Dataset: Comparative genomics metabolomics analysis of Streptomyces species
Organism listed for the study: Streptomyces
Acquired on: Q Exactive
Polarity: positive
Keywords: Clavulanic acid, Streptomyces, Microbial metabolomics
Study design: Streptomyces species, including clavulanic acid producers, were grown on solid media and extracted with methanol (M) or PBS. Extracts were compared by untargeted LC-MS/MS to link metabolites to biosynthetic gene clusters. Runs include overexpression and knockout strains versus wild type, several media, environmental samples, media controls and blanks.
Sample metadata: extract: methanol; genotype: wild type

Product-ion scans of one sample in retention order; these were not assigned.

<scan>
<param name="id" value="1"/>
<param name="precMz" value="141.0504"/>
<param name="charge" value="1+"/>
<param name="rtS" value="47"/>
<masses>119.019 101.026 137.030 119.036 100.025 113.964 131.974 118.035 101.009 72.938 132.051 114.040 90.948 105.004</masses>
<heights>999 491 420 322 123 93 79 75 73 58 54 54 50 43</heights>
</scan>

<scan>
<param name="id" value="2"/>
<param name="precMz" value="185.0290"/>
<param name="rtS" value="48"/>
<masses>164.991 136.996 155.007 185.030 174.975 157.034 146.981 118.986 134.999 105.004 86.097</masses>
<heights>999 988 741 374 95 73 71 56 53 44 42</heights>
</scan>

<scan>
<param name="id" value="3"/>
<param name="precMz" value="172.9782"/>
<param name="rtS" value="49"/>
<masses>162.994 134.999 105.004 153.010 145.035 172.978 123.014 144.983 86.993 131.019 163.045</masses>
<heights>999 411 334 285 132 116 109 79 61 57 49</heights>
</scan>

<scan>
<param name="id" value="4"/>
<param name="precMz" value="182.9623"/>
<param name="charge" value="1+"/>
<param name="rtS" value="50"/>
<masses>134.999 162.994 153.009 172.978 116.988 144.983 105.004</masses>
<heights>999 890 585 98 98 82 40</heights>
</scan>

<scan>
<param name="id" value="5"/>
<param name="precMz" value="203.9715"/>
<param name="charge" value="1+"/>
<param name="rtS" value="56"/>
<masses>193.987 165.992 137.997 156.008 136.997 203.972 192.986 175.977 155.007 164.992 136.000</masses>
<heights>999 435 357 285 133 130 84 67 64 59 41</heights>
</scan>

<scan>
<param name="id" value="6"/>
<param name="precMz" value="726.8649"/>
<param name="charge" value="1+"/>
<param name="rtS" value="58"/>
<masses>90.977 226.951 272.944 158.964 204.957 340.933 122.925 242.926 106.951</masses>
<heights>999 470 433 322 163 72 60 58 41</heights>
</scan>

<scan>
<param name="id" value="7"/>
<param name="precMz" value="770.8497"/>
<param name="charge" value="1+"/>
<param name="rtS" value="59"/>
<masses>226.951 90.977 158.964 362.926 430.914 294.939</masses>
<heights>999 845 648 281 130 52</heights>
</scan>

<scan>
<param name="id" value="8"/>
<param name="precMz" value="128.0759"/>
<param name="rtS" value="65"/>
<masses>128.076 100.025 105.004 86.993 86.055 85.051 86.048 82.014 118.035 110.009 110.032 123.014 82.037</masses>
<heights>999 355 276 206 175 149 121 111 98 43 42 42 16</heights>
</scan>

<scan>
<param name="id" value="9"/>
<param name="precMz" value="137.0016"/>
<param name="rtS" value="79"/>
<masses>86.004 116.005 107.000 76.999 79.022 120.001 95.009 108.995 97.995 110.996</masses>
<heights>999 907 760 402 97 89 88 76 50 46</heights>
</scan>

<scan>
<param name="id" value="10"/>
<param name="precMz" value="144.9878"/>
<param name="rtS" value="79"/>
<masses>108.017 79.022 134.920 123.992 114.986 115.982 90.948 116.909 99.012 138.018 72.938 108.959 100.001</masses>
<heights>999 598 409 387 295 98 85 69 64 56 56 47 43</heights>
</scan>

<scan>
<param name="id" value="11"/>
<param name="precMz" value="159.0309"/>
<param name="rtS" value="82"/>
<masses>117.003 116.006 118.002 79.022 107.000 86.004 107.998 81.018 125.011 126.009 108.997 87.002 95.009 88.001 109.993 127.007 96.007 76.999 99.045</masses>
<heights>999 980 488 301 243 237 233 154 131 114 106 103 102 64 58 56 55 50 49</heights>
</scan>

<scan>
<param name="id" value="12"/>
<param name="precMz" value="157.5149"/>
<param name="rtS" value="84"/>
<masses>116.006 107.000 86.004 79.022 125.011 95.009 76.999</masses>
<heights>999 251 165 100 94 50 43</heights>
</scan>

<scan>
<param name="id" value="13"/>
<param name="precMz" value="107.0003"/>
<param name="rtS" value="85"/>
<masses>86.004 76.999 95.009 79.022</masses>
<heights>999 291 265 92</heights>
</scan>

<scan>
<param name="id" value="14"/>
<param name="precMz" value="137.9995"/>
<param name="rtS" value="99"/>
<masses>108.017 86.004 117.003 116.005 108.995 87.002 95.009 76.999 107.000 99.011 79.022 101.006 100.001 120.999 96.007</masses>
<heights>999 430 403 321 170 164 118 115 100 79 57 51 48 45 43</heights>
</scan>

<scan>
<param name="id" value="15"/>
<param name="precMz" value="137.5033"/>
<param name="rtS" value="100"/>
<masses>116.005 86.004 107.000 108.017 76.999 117.003 108.995 95.009 120.002 79.022 107.998 87.002 99.011 110.996 99.990</masses>
<heights>999 965 520 479 327 172 146 145 114 96 90 86 67 43 42</heights>
</scan>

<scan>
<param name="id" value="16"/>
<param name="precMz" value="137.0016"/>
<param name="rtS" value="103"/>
<masses>116.005 86.004 107.000 76.999 95.009 79.022 120.001 108.995 97.995</masses>
<heights>999 984 703 392 97 96 80 78 43</heights>
</scan>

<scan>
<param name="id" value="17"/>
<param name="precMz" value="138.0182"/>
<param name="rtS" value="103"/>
<masses>108.017 86.004 117.003 116.005 108.995 87.002 76.999 95.009 107.000 99.012 121.065 101.006 79.022 77.997 100.001 96.007</masses>
<heights>999 418 379 303 168 153 134 106 90 79 60 58 57 49 48 41</heights>
</scan>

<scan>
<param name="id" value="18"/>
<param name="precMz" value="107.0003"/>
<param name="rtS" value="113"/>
<masses>86.004 95.009 76.999 79.022</masses>
<heights>999 316 245 97</heights>
</scan>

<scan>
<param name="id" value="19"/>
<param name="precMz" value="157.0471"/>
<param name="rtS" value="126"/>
<masses>116.006 107.000 86.004 79.022 125.011 157.048 95.009 111.044 76.999</masses>
<heights>999 247 179 104 99 76 60 53 41</heights>
</scan>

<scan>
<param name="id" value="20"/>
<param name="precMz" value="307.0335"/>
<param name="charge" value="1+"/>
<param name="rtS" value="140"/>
<masses>208.997 190.986 165.007 146.997 244.997 263.007 100.991 172.976 119.002 288.986 162.991 128.986 144.981 183.018 227.007 110.976 191.022 219.018 190.965 289.022 281.019 201.007 270.976</masses>
<heights>999 769 402 346 290 272 270 253 246 232 221 169 140 118 78 73 70 63 57 55 50 50 43</heights>
</scan>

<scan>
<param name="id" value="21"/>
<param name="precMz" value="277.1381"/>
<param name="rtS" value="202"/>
<masses>139.073 277.138 127.073 151.073 148.060</masses>
<heights>999 599 427 246 40</heights>
</scan>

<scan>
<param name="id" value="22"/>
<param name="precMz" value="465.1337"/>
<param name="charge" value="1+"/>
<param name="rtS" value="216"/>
<masses>244.061 180.063 153.040</masses>
<heights>999 565 141</heights>
</scan>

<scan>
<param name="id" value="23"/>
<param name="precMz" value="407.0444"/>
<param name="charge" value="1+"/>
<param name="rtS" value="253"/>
<masses>215.016 145.035 213.061 195.050 185.066 239.040 163.045 117.040 257.050 119.019 189.024 135.050 211.045 301.040 201.061 157.071 159.051 283.030 229.056 187.045 389.022 175.083 215.039 371.011 171.051 171.015 137.030 127.025</masses>
<heights>999 794 349 297 220 219 218 203 198 197 145 127 116 87 79 77 76 74 73 72 68 65 58 56 50 44 42 42</heights>
</scan>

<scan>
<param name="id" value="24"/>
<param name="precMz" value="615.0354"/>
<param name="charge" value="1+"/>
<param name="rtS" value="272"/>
<masses>161.012 205.002 404.998 143.002 423.008 223.013 248.992 186.992 267.002 134.997 84.960 116.986 317.018 179.023 124.991 162.991 177.007 361.007 98.976 158.996 386.988 163.028 102.971 342.997 144.981 337.009</masses>
<heights>999 517 466 456 446 332 310 261 246 183 174 131 126 118 106 100 98 80 70 55 54 53 52 51 47 42</heights>
</scan>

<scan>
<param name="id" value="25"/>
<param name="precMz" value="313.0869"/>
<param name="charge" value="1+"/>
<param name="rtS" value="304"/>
<masses>313.086 249.085 222.062 186.076 223.108 269.183 201.956 138.846 88.040</masses>
<heights>999 289 67 46 39 32 29 28 27</heights>
</scan>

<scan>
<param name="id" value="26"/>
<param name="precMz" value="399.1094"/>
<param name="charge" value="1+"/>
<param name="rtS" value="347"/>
<masses>145.017 255.031 201.043 133.017 237.020 127.007 115.007 197.048 189.043 219.054 185.049 271.086 175.028 163.028 187.028 157.018 259.086 207.055 149.012 151.028 203.059 215.061 289.096 169.018 147.033</masses>
<heights>999 699 663 615 460 449 403 392 357 302 293 266 236 196 149 132 107 89 83 80 78 54 53 51 41</heights>
</scan>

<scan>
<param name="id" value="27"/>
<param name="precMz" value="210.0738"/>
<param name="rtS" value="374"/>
<masses>150.019 210.076 79.019 122.024 151.076</masses>
<heights>999 581 161 56 43</heights>
</scan>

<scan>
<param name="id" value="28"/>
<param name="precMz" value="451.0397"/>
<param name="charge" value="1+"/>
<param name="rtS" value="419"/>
<masses>219.018 191.023 186.992 177.007 237.028 205.002 263.008 201.007 173.012 158.997 281.020 357.013 220.997 330.997 313.021 295.013 389.038 168.981 358.991 299.043 88.992 209.033 285.028 70.981 391.018</masses>
<heights>999 506 467 347 333 205 187 185 185 159 132 126 71 70 65 65 59 59 54 53 48 47 46 45 42</heights>
</scan>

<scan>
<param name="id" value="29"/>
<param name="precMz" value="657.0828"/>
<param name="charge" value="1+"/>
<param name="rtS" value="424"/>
<masses>219.018 191.023 186.992 237.028 451.039 389.039 177.007 201.007 433.029 173.012 357.013 263.008 158.996 205.002 281.021 391.018 313.023 220.998 358.992 330.999 285.029 415.019 295.012 375.023 371.029 161.012 209.034 327.040</masses>
<heights>999 462 352 343 322 298 260 234 189 187 174 157 141 127 117 89 77 63 59 54 51 47 47 46 46 46 45 42</heights>
</scan>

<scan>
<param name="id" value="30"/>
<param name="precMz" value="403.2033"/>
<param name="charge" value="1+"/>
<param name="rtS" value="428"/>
<masses>139.073 127.073 151.073 277.138</masses>
<heights>999 564 116 74</heights>
</scan>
